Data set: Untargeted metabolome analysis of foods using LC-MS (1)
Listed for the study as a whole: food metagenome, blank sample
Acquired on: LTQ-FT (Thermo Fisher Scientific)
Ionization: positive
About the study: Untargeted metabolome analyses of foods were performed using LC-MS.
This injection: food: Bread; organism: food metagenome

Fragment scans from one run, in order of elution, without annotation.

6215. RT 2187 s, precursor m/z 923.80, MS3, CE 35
strong (>30%): 621.4734 834.0018 838.2907 863.4557 894.6927
medium (5-30%): 453.3513 495.2166 579.2786 593.1823 714.1440 740.8681 809.9069 814.0565 864.4260 885.9474 900.3011
weak (<5%): 723.2749 890.0152

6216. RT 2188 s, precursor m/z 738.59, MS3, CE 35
strong (>30%): 485.4166 494.8710 542.9233 602.0312 620.9691 699.7033 703.8463 706.6120 709.8669
medium (5-30%): 211.1488 269.3269 520.4412 534.2330 613.9749 644.2918 688.8265 725.2964

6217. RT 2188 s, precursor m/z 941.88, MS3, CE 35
strong (>30%): 913.6393 923.7624
medium (5-30%): 802.6432 812.4049 839.8473 844.3174 846.1895 864.0388 870.0389 877.0786 886.3826 895.7113 909.8387 914.4920 917.6440
weak (<5%): 921.0891 924.7141

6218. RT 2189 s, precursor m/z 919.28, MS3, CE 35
strong (>30%): 719.2751 838.5112 891.5200
medium (5-30%): 799.7220

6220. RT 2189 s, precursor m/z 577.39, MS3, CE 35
strong (>30%): 215.0760 279.1692 392.7836 465.0017 490.9370
medium (5-30%): 196.0553 260.2688 280.1034 428.3509 479.2744 516.8863 525.2088 527.4171 533.7861 537.9026 565.6182
weak (<5%): 167.1119 216.1175 526.5416

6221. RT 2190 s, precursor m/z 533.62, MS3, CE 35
strong (>30%): 279.0123 453.0773 463.7633 473.1785 491.0768
medium (5-30%): 226.3673 277.2207 392.3661 394.4240 431.0977 459.1484 464.3876 465.1346 466.9258 479.5898 484.0313 507.2214 508.2365 522.1970 525.1601 526.3909
weak (<5%): 299.8883 305.3434 439.9496 497.1328

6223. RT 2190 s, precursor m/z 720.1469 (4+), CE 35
strong (>30%): 698.0562 817.7036 887.7142
medium (5-30%): 613.7322 637.7040 658.9948 666.0712 699.1539 782.1168 912.0669 930.3240 973.8027 1959.0006 1986.7748 1998.7273
weak (<5%): 422.3888 483.8170 520.2455 670.2503 693.5946 700.1759 812.0754 843.5646 875.4517 888.4474 920.1236 1039.6526 1994.7089

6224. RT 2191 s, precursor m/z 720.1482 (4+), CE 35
strong (>30%): 698.0952 817.7998 887.8162
medium (5-30%): 520.3304 665.9949 670.3220 693.4665 843.4182 875.6924 912.0001 912.6922 920.2769 930.6551 973.8275 1018.3979
weak (<5%): 422.4043 428.3380 483.9059 528.5502 649.5453 698.8952 699.5510 782.0290 811.6664 1839.8346 1895.9769 1966.2147 1974.3956

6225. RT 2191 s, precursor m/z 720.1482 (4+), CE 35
strong (>30%): 697.9537 817.6087 887.6116
medium (5-30%): 658.7668 665.7992 693.4887 699.1380 705.6977 912.0646 973.8116 1953.3187 1964.3625
weak (<5%): 483.9022 520.2504 528.4508 608.3631 613.7459 670.1812 679.1071 708.7440 774.0121 782.0508 811.8647 818.4708 843.7065 930.2883 1009.3747 1017.9952

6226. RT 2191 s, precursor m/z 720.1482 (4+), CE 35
strong (>30%): 698.1744 817.8267 887.9441
medium (5-30%): 520.3418 666.0840 670.4066 693.6406 699.3779 782.2370 911.9266 912.5671 930.4412 973.7813 1018.3105 1927.1033 1970.8757 1984.3839
weak (<5%): 422.3593 428.3546 614.0287 637.7907 658.9161 811.8359 843.5582 876.3386 920.4200 1956.8134 1986.8298

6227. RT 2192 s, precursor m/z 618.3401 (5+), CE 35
strong (>30%): 731.6675
medium (5-30%): 542.1414 546.8437 581.9886 585.4752 604.2912 607.5050 657.9510 664.4175 685.1055 690.9205 692.3681 718.1749 722.7430 727.1752 728.4444 1963.2323 1966.6321 1985.0177
weak (<5%): 518.4406 575.3012 578.2739 586.1852 626.7759 651.8172 655.1984 659.2572 659.9600

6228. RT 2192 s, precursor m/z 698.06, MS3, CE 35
strong (>30%): 419.8606 422.2732 483.8929 520.5275 584.0733 613.4362 637.7174 649.6046 666.1985 670.4748
medium (5-30%): 339.2129 396.0113 415.0295 431.0433 470.7634 505.9030 521.5292 553.8738 594.4772 597.8606 609.0711 612.7621 631.4294 639.8503 650.4134 659.0822 667.1118 687.3083
